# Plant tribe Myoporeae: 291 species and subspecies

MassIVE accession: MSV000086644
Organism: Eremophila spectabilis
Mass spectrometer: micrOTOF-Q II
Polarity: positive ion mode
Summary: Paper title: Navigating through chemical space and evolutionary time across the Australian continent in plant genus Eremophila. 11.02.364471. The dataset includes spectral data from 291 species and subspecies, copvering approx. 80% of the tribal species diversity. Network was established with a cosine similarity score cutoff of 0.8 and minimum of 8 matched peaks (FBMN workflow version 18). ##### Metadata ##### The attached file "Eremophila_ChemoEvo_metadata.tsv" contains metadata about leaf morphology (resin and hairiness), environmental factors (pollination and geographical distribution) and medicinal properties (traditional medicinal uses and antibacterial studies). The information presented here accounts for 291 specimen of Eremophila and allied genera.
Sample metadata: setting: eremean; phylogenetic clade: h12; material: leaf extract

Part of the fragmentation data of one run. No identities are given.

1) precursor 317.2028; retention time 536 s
mz[81.069]=14
mz[95.087]=13
mz[97.101]=13
mz[105.069]=26
mz[119.086]=41
mz[131.086]=20
mz[139.077]=17
mz[142.074]=18
mz[143.083]=18
mz[145.099]=43
mz[157.101]=100
mz[158.108]=19
mz[159.114]=16
mz[161.129]=16
mz[169.100]=19
mz[171.115]=18
mz[183.119]=20
mz[185.136]=13
mz[187.148]=24
mz[197.134]=19
mz[207.120]=13
mz[209.130]=23
mz[211.148]=21
mz[223.146]=60
mz[225.161]=43
mz[263.178]=29
mz[281.196]=13
mz[299.200]=15

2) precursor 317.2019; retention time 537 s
mz[87.044]=11
mz[95.085]=14
mz[105.070]=15
mz[119.085]=57
mz[131.083]=19
mz[139.078]=13
mz[143.087]=15
mz[145.100]=39
mz[157.100]=100
mz[158.104]=21
mz[159.115]=18
mz[169.101]=31
mz[171.116]=24
mz[183.118]=18
mz[185.132]=21
mz[187.147]=44
mz[197.129]=20
mz[207.118]=17
mz[209.134]=16
mz[211.152]=22
mz[221.134]=12
mz[223.147]=69
mz[224.156]=16
mz[225.164]=23
mz[226.170]=12
mz[263.181]=11
mz[271.205]=11
mz[281.192]=15

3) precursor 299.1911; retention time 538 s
mz[95.085]=9
mz[119.088]=7
mz[125.094]=8
mz[142.077]=10
mz[143.086]=14
mz[145.101]=11
mz[157.101]=69
mz[158.106]=8
mz[159.116]=13
mz[169.099]=47
mz[170.102]=12
mz[171.117]=23
mz[183.116]=19
mz[185.131]=12
mz[197.130]=21
mz[199.148]=11
mz[208.119]=8
mz[209.130]=20
mz[211.147]=46
mz[221.134]=15
mz[223.149]=100
mz[224.154]=19
mz[225.163]=52
mz[226.169]=8
mz[239.180]=10
mz[253.192]=13
mz[263.177]=18
mz[281.184]=20

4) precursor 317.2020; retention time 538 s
mz[95.084]=11
mz[105.069]=19
mz[115.040]=13
mz[119.086]=61
mz[131.085]=15
mz[139.075]=22
mz[142.077]=12
mz[143.084]=18
mz[145.101]=50
mz[157.101]=100
mz[159.116]=15
mz[169.100]=28
mz[171.116]=30
mz[183.119]=19
mz[185.132]=24
mz[187.149]=36
mz[197.130]=23
mz[207.119]=13
mz[209.131]=13
mz[211.148]=32
mz[221.132]=13
mz[223.148]=66
mz[224.150]=16
mz[225.162]=28
mz[253.195]=12
mz[263.177]=21
mz[271.204]=16
mz[281.192]=12

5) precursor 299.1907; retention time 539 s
mz[119.085]=10
mz[143.084]=11
mz[145.102]=10
mz[155.088]=11
mz[156.094]=9
mz[157.100]=65
mz[158.108]=10
mz[159.111]=13
mz[169.101]=37
mz[170.107]=10
mz[171.116]=24
mz[183.116]=20
mz[185.131]=15
mz[197.131]=23
mz[198.141]=7
mz[207.122]=9
mz[209.134]=13
mz[211.149]=37
mz[212.148]=8
mz[221.132]=10
mz[223.148]=100
mz[224.151]=17
mz[225.162]=53
mz[226.163]=8
mz[253.198]=9
mz[263.183]=10
mz[281.189]=11
mz[299.193]=10

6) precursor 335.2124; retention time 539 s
mz[69.032]=16
mz[95.085]=20
mz[105.073]=18
mz[109.101]=14
mz[115.037]=18
mz[119.085]=56
mz[139.076]=24
mz[143.080]=18
mz[145.101]=27
mz[157.101]=100
mz[159.113]=14
mz[161.132]=19
mz[169.101]=37
mz[171.117]=30
mz[175.113]=23
mz[183.118]=15
mz[185.129]=25
mz[187.149]=25
mz[197.134]=23
mz[205.158]=14
mz[209.129]=15
mz[211.148]=27
mz[223.150]=51
mz[225.164]=28
mz[253.188]=21
mz[263.179]=20
mz[271.207]=14
mz[281.186]=29

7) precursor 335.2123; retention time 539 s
mz[87.044]=14
mz[105.070]=26
mz[119.085]=59
mz[131.086]=14
mz[139.076]=29
mz[143.087]=15
mz[145.101]=42
mz[157.100]=100
mz[158.105]=21
mz[159.117]=22
mz[161.098]=17
mz[169.100]=38
mz[171.115]=29
mz[183.116]=25
mz[185.136]=22
mz[187.148]=36
mz[197.133]=23
mz[205.156]=14
mz[211.147]=31
mz[223.150]=58
mz[224.150]=18
mz[225.162]=46
mz[226.164]=16
mz[253.199]=23
mz[263.179]=15
mz[271.209]=26
mz[281.188]=22
mz[299.204]=17

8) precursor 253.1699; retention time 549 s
mz[67.054]=25
mz[69.071]=36
mz[79.055]=15
mz[81.069]=80
mz[83.086]=22
mz[93.069]=39
mz[95.086]=100
mz[97.067]=23
mz[97.100]=18
mz[105.070]=39
mz[107.085]=59
mz[109.064]=20
mz[109.100]=57
mz[111.081]=33
mz[119.085]=63
mz[121.101]=31
mz[123.080]=30
mz[123.115]=37
mz[125.096]=20
mz[133.100]=51
mz[135.079]=18
mz[137.096]=22
mz[147.116]=47
mz[149.135]=23
mz[151.113]=16
mz[175.112]=19
mz[189.164]=30
mz[207.175]=54

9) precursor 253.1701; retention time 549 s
mz[67.054]=24
mz[69.068]=34
mz[81.069]=65
mz[83.085]=25
mz[93.069]=30
mz[95.086]=100
mz[97.064]=29
mz[97.101]=19
mz[105.071]=33
mz[107.085]=48
mz[109.063]=16
mz[109.100]=54
mz[111.080]=23
mz[119.085]=40
mz[121.100]=23
mz[123.081]=39
mz[123.119]=30
mz[125.097]=19
mz[133.101]=33
mz[135.113]=21
mz[137.095]=22
mz[147.116]=31
mz[149.133]=15
mz[151.114]=19
mz[161.133]=25
mz[175.112]=17
mz[189.162]=35
mz[207.172]=72

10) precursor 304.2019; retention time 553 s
mz[69.071]=6
mz[81.068]=9
mz[93.070]=5
mz[95.091]=5
mz[107.083]=10
mz[109.101]=8
mz[113.096]=10
mz[119.083]=6
mz[121.100]=46
mz[122.105]=9
mz[123.112]=5
mz[137.128]=6
mz[139.111]=4
mz[141.091]=40
mz[142.093]=9
mz[145.099]=6
mz[147.115]=7
mz[149.130]=4
mz[153.092]=7
mz[159.115]=5
mz[165.123]=13
mz[175.144]=5
mz[177.164]=27
mz[178.166]=4
mz[187.143]=5
mz[205.158]=22
mz[223.168]=100
mz[224.175]=18

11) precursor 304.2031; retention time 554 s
mz[71.047]=5
mz[81.071]=7
mz[93.069]=8
mz[95.084]=14
mz[97.064]=5
mz[99.077]=7
mz[107.082]=7
mz[109.100]=9
mz[113.100]=9
mz[121.101]=41
mz[133.105]=8
mz[135.081]=6
mz[137.134]=5
mz[141.089]=34
mz[147.112]=5
mz[153.089]=11
mz[165.127]=9
mz[171.130]=5
mz[177.163]=28
mz[178.165]=7
mz[187.143]=9
mz[195.177]=8
mz[205.157]=30
mz[223.170]=100
mz[224.173]=20
mz[224.211]=5
mz[225.176]=7
mz[267.210]=6

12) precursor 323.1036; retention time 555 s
mz[123.041]=4
mz[145.027]=22
mz[149.058]=4
mz[151.103]=4
mz[159.108]=4
mz[163.043]=4
mz[177.054]=100
mz[178.057]=13
mz[231.068]=6

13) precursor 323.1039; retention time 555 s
mz[69.033]=2
mz[83.047]=4
mz[85.022]=2
mz[89.046]=3
mz[111.041]=2
mz[117.032]=7
mz[123.138]=2
mz[145.030]=26
mz[146.032]=4
mz[157.112]=2
mz[163.038]=4
mz[177.054]=100
mz[178.057]=12
mz[232.083]=2

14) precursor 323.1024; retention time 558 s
mz[83.045]=3
mz[111.044]=2
mz[117.034]=5
mz[143.115]=1
mz[145.028]=20
mz[145.081]=1
mz[146.033]=2
mz[149.061]=2
mz[163.042]=3
mz[177.054]=100
mz[178.057]=13
mz[179.062]=1
mz[231.063]=2
mz[231.104]=1
mz[257.160]=1

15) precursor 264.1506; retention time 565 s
mz[83.046]=8
mz[91.056]=5
mz[105.067]=13
mz[120.091]=5
mz[121.102]=8
mz[131.085]=5
mz[137.097]=6
mz[147.113]=8
mz[149.055]=6
mz[161.092]=14
mz[173.130]=5
mz[177.085]=5
mz[185.159]=6
mz[201.121]=9
mz[205.086]=100
mz[206.086]=15
mz[219.129]=9

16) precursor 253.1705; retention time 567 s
mz[69.068]=12
mz[79.054]=9
mz[81.069]=13
mz[83.085]=16
mz[85.026]=9
mz[93.069]=11
mz[95.085]=28
mz[105.067]=16
mz[107.085]=18
mz[109.068]=11
mz[109.101]=11
mz[113.098]=10
mz[119.086]=11
mz[121.105]=15
mz[123.083]=9
mz[131.086]=16
mz[133.102]=13
mz[135.079]=100
mz[136.087]=8
mz[137.098]=9
mz[145.100]=11
mz[147.080]=8
mz[147.111]=10
mz[149.096]=16
mz[161.097]=41
mz[175.115]=10
mz[191.143]=19
mz[193.156]=10

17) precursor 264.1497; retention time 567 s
mz[79.065]=5
mz[83.049]=7
mz[91.055]=5
mz[107.087]=5
mz[109.073]=5
mz[131.082]=6
mz[139.094]=5
mz[145.099]=7
mz[149.059]=11
mz[149.096]=6
mz[149.132]=8
mz[157.114]=4
mz[159.078]=6
mz[173.130]=8
mz[175.069]=6
mz[177.086]=6
mz[191.138]=7
mz[203.121]=6
mz[205.085]=100
mz[206.091]=12
mz[219.140]=4
mz[229.124]=5
mz[247.133]=8

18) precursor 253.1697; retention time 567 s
mz[69.069]=7
mz[81.069]=9
mz[83.086]=25
mz[85.028]=10
mz[93.071]=7
mz[95.085]=27
mz[105.070]=11
mz[107.086]=13
mz[109.065]=8
mz[109.102]=8
mz[113.096]=9
mz[119.086]=13
mz[121.102]=10
mz[123.080]=12
mz[133.099]=13
mz[135.079]=100
mz[136.084]=7
mz[137.096]=7
mz[145.102]=10
mz[149.096]=16
mz[149.132]=9
mz[161.096]=44
mz[162.100]=6
mz[173.132]=6
mz[175.111]=7
mz[191.142]=21
mz[192.148]=12
mz[193.156]=9

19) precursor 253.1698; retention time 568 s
mz[69.070]=8
mz[81.069]=6
mz[83.085]=16
mz[85.028]=8
mz[91.056]=5
mz[93.070]=8
mz[95.086]=21
mz[105.070]=7
mz[107.086]=10
mz[109.065]=7
mz[109.099]=5
mz[113.097]=7
mz[119.086]=8
mz[121.100]=6
mz[123.080]=10
mz[131.087]=6
mz[133.099]=9
mz[135.080]=100
mz[136.084]=10
mz[145.099]=9
mz[147.081]=5
mz[147.114]=5
mz[149.095]=12
mz[161.095]=52
mz[173.132]=7
mz[191.145]=24
mz[192.147]=7
mz[193.156]=7

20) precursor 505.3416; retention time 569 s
mz[83.083]=1
mz[95.085]=2
mz[113.096]=26
mz[114.099]=3
mz[123.083]=2
mz[123.120]=2
mz[135.080]=27
mz[136.080]=3
mz[149.095]=1
mz[161.097]=16
mz[162.100]=1
mz[189.159]=2
mz[191.143]=8
mz[192.145]=1
mz[215.140]=5
mz[216.143]=2
mz[217.156]=10
mz[218.162]=2
mz[219.171]=3
mz[233.161]=3
mz[234.155]=1
mz[235.167]=20
mz[236.174]=2
mz[251.163]=3
mz[253.179]=100
mz[253.303]=1
mz[254.182]=19
mz[255.186]=1

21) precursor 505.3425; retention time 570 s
mz[83.087]=1
mz[95.086]=3
mz[113.096]=26
mz[114.098]=2
mz[119.085]=1
mz[123.076]=1
mz[123.117]=2
mz[135.080]=19
mz[136.085]=2
mz[149.095]=1
mz[161.096]=11
mz[189.165]=1
mz[191.142]=8
mz[192.140]=2
mz[207.176]=1
mz[215.140]=6
mz[216.146]=2
mz[217.157]=13
mz[218.163]=2
mz[233.156]=2
mz[235.169]=20
mz[236.175]=3
mz[251.163]=2
mz[252.167]=1
mz[253.180]=100
mz[254.183]=19
mz[255.180]=2

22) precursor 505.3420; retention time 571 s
mz[83.085]=1
mz[95.085]=3
mz[113.095]=25
mz[114.101]=2
mz[123.081]=2
mz[135.080]=22
mz[136.084]=2
mz[161.095]=10
mz[162.102]=1
mz[175.111]=1
mz[189.162]=1
mz[191.141]=6
mz[192.147]=3
mz[207.176]=1
mz[215.144]=5
mz[216.155]=2
mz[217.157]=10
mz[218.161]=2
mz[219.171]=1
mz[233.154]=2
mz[234.155]=1
mz[235.168]=19
mz[236.172]=3
mz[251.165]=1
mz[253.179]=100
mz[254.183]=18
mz[255.193]=2

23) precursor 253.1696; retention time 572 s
mz[69.070]=7
mz[79.053]=3
mz[81.068]=6
mz[83.085]=20
mz[85.028]=8
mz[93.071]=6
mz[95.085]=17
mz[105.070]=6
mz[107.085]=10
mz[109.101]=4
mz[113.095]=9
mz[119.085]=7
mz[121.100]=4
mz[123.081]=8
mz[123.119]=4
mz[131.085]=4
mz[133.100]=9
mz[135.080]=100
mz[136.084]=10
mz[145.101]=6
mz[146.073]=4
mz[147.116]=4
mz[149.095]=15
mz[161.096]=49
mz[162.100]=6
mz[175.114]=7
mz[191.142]=17
mz[193.156]=7

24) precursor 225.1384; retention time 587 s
mz[69.078]=5
mz[81.069]=12
mz[85.028]=6
mz[93.068]=10
mz[95.082]=8
mz[97.064]=8
mz[99.046]=17
mz[105.073]=13
mz[107.087]=20
mz[109.063]=13
mz[109.102]=14
mz[119.085]=31
mz[121.101]=7
mz[123.083]=6
mz[123.112]=5
mz[133.098]=10
mz[135.117]=8
mz[147.082]=8
mz[147.113]=29
mz[148.144]=5
mz[149.092]=8
mz[151.111]=30
mz[161.130]=8
mz[165.122]=8
mz[179.143]=100
mz[180.149]=16
mz[207.139]=9
mz[207.187]=5

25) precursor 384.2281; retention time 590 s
mz[119.087]=10
mz[133.100]=19
mz[139.077]=32
mz[161.092]=11
mz[175.146]=11
mz[177.126]=12
mz[191.140]=10
mz[201.164]=10
mz[213.126]=11
mz[219.134]=14
mz[243.165]=10
mz[257.186]=14
mz[261.175]=14
mz[269.161]=12
mz[270.163]=18
mz[271.170]=63
mz[272.172]=10
mz[273.153]=9
mz[275.197]=17
mz[285.185]=34
mz[286.185]=11
mz[287.165]=18
mz[289.174]=11
mz[303.194]=55
mz[304.202]=12
mz[313.177]=11
mz[331.189]=100
mz[332.191]=31

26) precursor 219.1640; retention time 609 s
mz[67.054]=16
mz[79.054]=11
mz[81.069]=20
mz[91.054]=12
mz[93.069]=17
mz[95.088]=12
mz[97.065]=16
mz[105.069]=22
mz[107.083]=25
mz[109.101]=19
mz[111.081]=80
mz[117.066]=9
mz[119.086]=23
mz[121.103]=13
mz[123.086]=10
mz[131.081]=11
mz[133.103]=9
mz[135.085]=10
mz[135.113]=16
mz[137.093]=15
mz[145.100]=11
mz[147.120]=20
mz[149.091]=10
mz[163.115]=13
mz[164.123]=17
mz[189.126]=94
mz[190.137]=9
mz[204.149]=100

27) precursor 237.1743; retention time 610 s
mz[67.052]=4
mz[79.053]=3
mz[81.070]=5
mz[93.069]=6
mz[97.065]=19
mz[105.069]=8
mz[107.085]=5
mz[109.100]=10
mz[111.080]=53
mz[112.082]=5
mz[119.086]=5
mz[121.099]=8
mz[123.113]=4
mz[135.079]=13
mz[135.113]=6
mz[145.100]=5
mz[147.116]=18
mz[159.117]=6
mz[161.095]=5
mz[163.112]=16
mz[176.119]=4
mz[177.128]=4
mz[189.128]=27
mz[190.131]=4
mz[204.150]=77
mz[205.152]=8
mz[219.174]=100
mz[220.179]=12

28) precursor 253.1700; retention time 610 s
mz[67.053]=14
mz[69.033]=15
mz[69.069]=19
mz[81.070]=23
mz[93.068]=18
mz[95.086]=52
mz[97.102]=18
mz[105.068]=20
mz[107.086]=36
mz[109.065]=11
mz[109.101]=19
mz[119.084]=24
mz[121.062]=13
mz[121.100]=16
mz[123.080]=16
mz[131.084]=12
mz[133.099]=32
mz[135.080]=29
mz[135.116]=16
mz[139.075]=100
mz[145.097]=11
mz[145.125]=10
mz[149.099]=14
mz[151.107]=10
mz[161.096]=30
mz[162.132]=11
mz[175.148]=18
mz[189.168]=11

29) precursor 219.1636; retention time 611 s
mz[67.054]=8
mz[81.069]=7
mz[91.055]=8
mz[93.071]=8
mz[95.085]=11
mz[97.064]=23
mz[105.069]=13
mz[107.085]=14
mz[109.101]=13
mz[111.081]=62
mz[112.081]=7
mz[119.086]=9
mz[121.101]=11
mz[123.114]=6
mz[133.100]=5
mz[135.078]=14
mz[135.121]=6
mz[137.096]=6
mz[145.100]=10
mz[147.116]=18
mz[161.099]=8
mz[163.113]=17
mz[164.119]=6
mz[176.119]=7
mz[189.127]=100
mz[190.130]=15
mz[204.151]=97
mz[205.156]=12

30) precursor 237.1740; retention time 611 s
mz[81.069]=3
mz[93.070]=4
mz[95.087]=3
mz[97.065]=19
mz[105.069]=7
mz[107.084]=5
mz[109.101]=9
mz[111.080]=55
mz[112.083]=6
mz[119.085]=5
mz[121.101]=8
mz[123.114]=4
mz[135.079]=12
mz[135.113]=4
mz[145.100]=5
mz[147.117]=16
mz[159.116]=4
mz[161.095]=3
mz[163.111]=15
mz[164.118]=4
mz[176.121]=3
mz[177.125]=3
mz[189.127]=31
mz[190.130]=4
mz[204.150]=75
mz[205.153]=9
mz[219.174]=100
mz[220.176]=17

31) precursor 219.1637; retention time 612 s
mz[67.053]=4
mz[81.068]=7
mz[93.070]=6
mz[95.085]=6
mz[97.065]=25
mz[105.070]=12
mz[107.086]=7
mz[109.102]=10
mz[111.080]=66
mz[117.069]=5
mz[119.086]=6
mz[121.100]=8
mz[123.080]=5
mz[133.100]=4
mz[135.081]=10
mz[135.112]=7
mz[137.092]=5
mz[145.100]=7
mz[147.116]=11
mz[159.116]=6
mz[161.095]=5
mz[161.122]=4
mz[163.111]=12
mz[176.123]=5
mz[189.126]=84
mz[190.129]=13
mz[204.150]=100
mz[205.154]=14

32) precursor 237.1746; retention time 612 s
mz[67.054]=2
mz[81.069]=3
mz[93.070]=4
mz[95.086]=3
mz[97.065]=17
mz[105.069]=8
mz[107.084]=4
mz[109.101]=9
mz[111.080]=51
mz[112.084]=3
mz[119.086]=4
mz[121.100]=5
mz[123.079]=4
mz[123.114]=4
mz[135.080]=11
mz[135.116]=5
mz[147.117]=13
mz[159.116]=3
mz[161.095]=3
mz[163.111]=13
mz[164.115]=4
mz[176.118]=3
mz[189.127]=27
mz[190.131]=5
mz[204.150]=71
mz[205.156]=9
mz[219.174]=100
mz[220.177]=13

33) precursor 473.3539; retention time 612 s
mz[189.161]=1
mz[219.173]=100
mz[220.179]=14
mz[237.183]=70
mz[238.188]=9
mz[239.193]=1

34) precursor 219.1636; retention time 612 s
mz[67.053]=7
mz[91.054]=7
mz[93.070]=8
mz[95.085]=7
mz[97.065]=26
mz[105.069]=15
mz[107.085]=10
mz[109.101]=10
mz[111.080]=75
mz[112.079]=5
mz[119.087]=9
mz[121.102]=11
mz[123.078]=9
mz[131.085]=4
mz[135.081]=16
mz[135.113]=6
mz[137.092]=5
mz[145.099]=9
mz[147.117]=15
mz[161.096]=10
mz[161.128]=5
mz[163.112]=17
mz[164.118]=5
mz[176.121]=4
mz[189.127]=94
mz[190.135]=12
mz[204.151]=100
mz[205.152]=19

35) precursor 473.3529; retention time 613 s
mz[151.122]=1
mz[166.088]=1
mz[192.113]=1
mz[204.163]=1
mz[219.175]=100
mz[220.176]=19
mz[221.187]=1
mz[237.185]=78
mz[238.188]=11
mz[239.186]=2

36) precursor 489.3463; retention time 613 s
mz[99.043]=3
mz[161.099]=2
mz[189.152]=3
mz[207.106]=2
mz[219.173]=100
mz[220.176]=15
mz[235.174]=5
mz[237.183]=67
mz[238.186]=12

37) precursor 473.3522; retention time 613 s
mz[110.117]=2
mz[153.094]=2
mz[176.132]=2
mz[177.190]=1
mz[204.187]=1
mz[205.068]=1
mz[219.174]=100
mz[220.176]=15
mz[221.174]=2
mz[237.184]=68
mz[238.190]=13
mz[239.189]=1
mz[253.228]=1
mz[278.270]=1
mz[391.041]=1

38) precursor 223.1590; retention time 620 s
mz[67.054]=10
mz[81.071]=27
mz[91.054]=12
mz[93.070]=29
mz[95.085]=34
mz[105.071]=38
mz[106.069]=7
mz[107.083]=34
mz[109.062]=10
mz[109.101]=18
mz[119.085]=36
mz[120.088]=8
mz[121.066]=18
mz[121.099]=27
mz[123.078]=13
mz[133.099]=16
mz[135.114]=15
mz[137.098]=56
mz[145.102]=14
mz[147.079]=20
mz[147.113]=21
mz[149.129]=8
mz[163.112]=22
mz[165.091]=47
mz[165.134]=8
mz[166.096]=8
mz[180.114]=100
mz[181.123]=22

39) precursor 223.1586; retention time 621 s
mz[67.053]=9
mz[79.054]=17
mz[83.088]=13
mz[91.055]=14
mz[93.072]=22
mz[95.085]=34
mz[105.069]=20
mz[107.086]=28
mz[109.101]=24
mz[119.085]=29
mz[121.063]=16
mz[121.100]=36
mz[123.082]=11
mz[123.114]=13
mz[133.098]=15
mz[135.115]=22
mz[137.096]=74
mz[138.097]=10
mz[145.100]=12
mz[147.078]=11
mz[147.114]=19
mz[149.095]=12
mz[163.111]=19
mz[163.148]=16
mz[165.092]=44
mz[166.098]=11
mz[180.115]=100
mz[181.118]=17

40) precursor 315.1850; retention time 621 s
mz[69.032]=16
mz[107.083]=8
mz[121.067]=10
mz[157.100]=10
mz[173.097]=26
mz[173.138]=9
mz[175.109]=16
mz[185.096]=26
mz[185.130]=25
mz[193.118]=16
mz[199.114]=11
mz[203.102]=9
mz[209.125]=14
mz[213.130]=14
mz[215.141]=9
mz[225.124]=25
mz[226.136]=10
mz[227.141]=28
mz[228.150]=11
mz[239.143]=100
mz[240.143]=25
mz[241.158]=65
mz[242.159]=22
mz[255.169]=9
mz[269.192]=21
mz[270.189]=8
mz[279.166]=12
mz[297.180]=35

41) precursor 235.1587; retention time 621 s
mz[69.069]=7
mz[81.070]=9
mz[91.054]=8
mz[93.068]=11
mz[95.085]=6
mz[97.068]=6
mz[105.069]=13
mz[107.086]=15
mz[109.103]=5
mz[111.082]=12
mz[119.087]=9
mz[121.099]=11
mz[123.079]=7
mz[133.100]=8
mz[135.080]=20
mz[145.102]=8
mz[147.115]=10
mz[159.079]=6
mz[161.094]=24
mz[162.097]=5
mz[175.111]=5
mz[177.090]=39
mz[178.098]=5
mz[189.128]=8
mz[192.114]=100
mz[193.118]=11
mz[204.154]=14
mz[219.173]=19

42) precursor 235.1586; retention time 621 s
mz[67.053]=7
mz[69.069]=6
mz[79.053]=7
mz[81.068]=7
mz[91.055]=6
mz[93.069]=10
mz[95.086]=15
mz[105.072]=11
mz[107.084]=12
mz[111.079]=14
mz[119.085]=7
mz[121.062]=10
mz[121.100]=9
mz[123.078]=7
mz[131.086]=7
mz[133.099]=16
mz[135.079]=12
mz[145.102]=8
mz[147.119]=10
mz[159.080]=7
mz[161.094]=26
mz[163.109]=7
mz[177.089]=45
mz[189.124]=9
mz[192.114]=100
mz[193.118]=18
mz[204.149]=14
mz[219.171]=19

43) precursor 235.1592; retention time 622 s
mz[69.070]=8
mz[79.052]=6
mz[81.068]=7
mz[91.056]=6
mz[93.071]=8
mz[95.084]=8
mz[105.069]=10
mz[107.086]=10
mz[109.101]=7
mz[111.080]=8
mz[119.085]=14
mz[121.066]=6
mz[121.101]=8
mz[123.078]=7
mz[133.100]=13
mz[135.079]=16
mz[135.113]=7
mz[147.118]=11
mz[159.078]=10
mz[159.116]=8
mz[161.095]=25
mz[177.090]=48
mz[178.094]=7
mz[189.126]=6
mz[192.115]=100
mz[193.119]=18
mz[204.147]=14
mz[219.175]=18

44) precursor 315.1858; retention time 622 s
mz[81.070]=8
mz[95.085]=9
mz[105.067]=10
mz[121.068]=9
mz[157.103]=9
mz[169.097]=8
mz[173.093]=13
mz[175.109]=8
mz[185.098]=22
mz[186.101]=11
mz[197.133]=8
mz[199.113]=18
mz[201.184]=8
mz[213.129]=14
mz[223.142]=8
mz[225.124]=16
mz[227.142]=18
mz[228.149]=12
mz[239.141]=100
mz[240.145]=14
mz[241.160]=44
mz[242.161]=20
mz[255.140]=7
mz[269.193]=22
mz[279.168]=17
mz[297.188]=20
mz[298.188]=12
mz[315.190]=18

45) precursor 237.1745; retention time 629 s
mz[67.054]=25
mz[69.070]=26
mz[79.054]=21
mz[81.070]=58
mz[83.087]=21
mz[91.055]=22
mz[93.070]=53
mz[95.087]=56
mz[97.065]=19
mz[105.069]=39
mz[107.085]=100
mz[109.064]=16
mz[109.101]=64
mz[111.080]=38
mz[119.085]=52
mz[120.091]=17
mz[121.101]=82
mz[123.082]=27
mz[123.115]=29
mz[133.102]=32
mz[135.080]=15
mz[135.115]=35
mz[137.095]=16
mz[147.117]=28
mz[149.095]=17
mz[161.128]=18
mz[175.148]=20
mz[219.172]=25

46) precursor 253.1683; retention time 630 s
mz[69.069]=38
mz[81.070]=28
mz[83.085]=23
mz[91.055]=20
mz[93.069]=37
mz[95.086]=78
mz[105.069]=68
mz[107.085]=61
mz[108.093]=25
mz[109.065]=24
mz[109.100]=33
mz[119.085]=100
mz[121.101]=28
mz[123.080]=46
mz[131.085]=21
mz[133.100]=60
mz[135.081]=41
mz[137.095]=24
mz[145.100]=23
mz[147.077]=21
mz[147.117]=19
mz[149.098]=25
mz[161.096]=54
mz[173.130]=17
mz[175.111]=45
mz[175.148]=33
mz[199.149]=20
mz[217.156]=47

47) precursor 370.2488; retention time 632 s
mz[69.034]=15
mz[97.098]=8
mz[105.069]=12
mz[119.086]=28
mz[145.100]=11
mz[147.116]=9
mz[157.099]=64
mz[159.116]=9
mz[163.108]=13
mz[169.101]=8
mz[171.119]=10
mz[187.145]=34
mz[207.142]=15
mz[209.133]=12
mz[211.146]=22
mz[221.130]=12
mz[223.152]=31
mz[225.135]=11
mz[229.157]=18
mz[231.136]=8
mz[233.149]=13
mz[261.144]=11
mz[263.177]=33
mz[275.163]=100
mz[276.164]=18
mz[281.189]=34
mz[293.179]=9
mz[299.197]=26

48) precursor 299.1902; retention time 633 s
mz[105.070]=10
mz[119.085]=17
mz[142.076]=10
mz[143.086]=14
mz[145.098]=11
mz[156.090]=13
mz[157.102]=77
mz[158.107]=11
mz[159.115]=17
mz[169.100]=53
mz[170.104]=8
mz[171.115]=24
mz[183.118]=38
mz[185.132]=15
mz[197.132]=29
mz[207.121]=11
mz[209.131]=25
mz[210.139]=12
mz[211.149]=25
mz[212.145]=11
mz[221.126]=14
mz[223.148]=100
mz[224.149]=21
mz[225.163]=68
mz[239.152]=9
mz[253.195]=11
mz[263.177]=17
mz[281.192]=9

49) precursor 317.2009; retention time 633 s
mz[81.070]=11
mz[95.086]=10
mz[97.099]=11
mz[105.069]=22
mz[115.039]=10
mz[119.085]=50
mz[131.087]=10
mz[139.074]=14
mz[143.087]=12
mz[145.101]=39
mz[157.100]=100
mz[158.105]=13
mz[159.115]=19
mz[169.101]=24
mz[171.117]=18
mz[183.117]=13
mz[185.133]=18
mz[187.146]=32
mz[197.131]=16
mz[207.116]=11
mz[209.133]=11
mz[211.147]=22
mz[223.147]=54
mz[225.162]=26
mz[253.194]=11
mz[263.176]=10
mz[271.204]=13
mz[281.191]=10

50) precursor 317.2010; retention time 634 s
mz[69.032]=10
mz[81.069]=12
mz[95.086]=11
mz[105.069]=17
mz[119.085]=52
mz[139.076]=13
mz[142.077]=9
mz[143.084]=14
mz[145.101]=40
mz[157.101]=100
mz[158.104]=14
mz[159.114]=16
mz[169.100]=28
mz[171.117]=23
mz[183.117]=11
mz[185.132]=21
mz[187.147]=36
mz[197.131]=14
mz[207.116]=11
mz[209.131]=13
mz[211.148]=27
mz[221.134]=10
mz[223.147]=66
mz[225.162]=28
mz[253.196]=12
mz[263.178]=19
mz[271.206]=14
mz[281.189]=10

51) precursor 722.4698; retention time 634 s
mz[157.101]=6
mz[187.142]=2
mz[225.119]=1
mz[253.191]=1
mz[263.177]=3
mz[271.199]=1
mz[281.190]=20
mz[282.186]=5
mz[299.203]=93
mz[300.205]=19
mz[301.208]=2
mz[317.211]=100
mz[318.215]=17
mz[319.217]=6
mz[335.221]=40
mz[336.226]=11
mz[337.230]=1
mz[352.241]=2
mz[370.258]=34
mz[371.264]=10
mz[371.363]=3
mz[428.435]=2
mz[562.977]=1
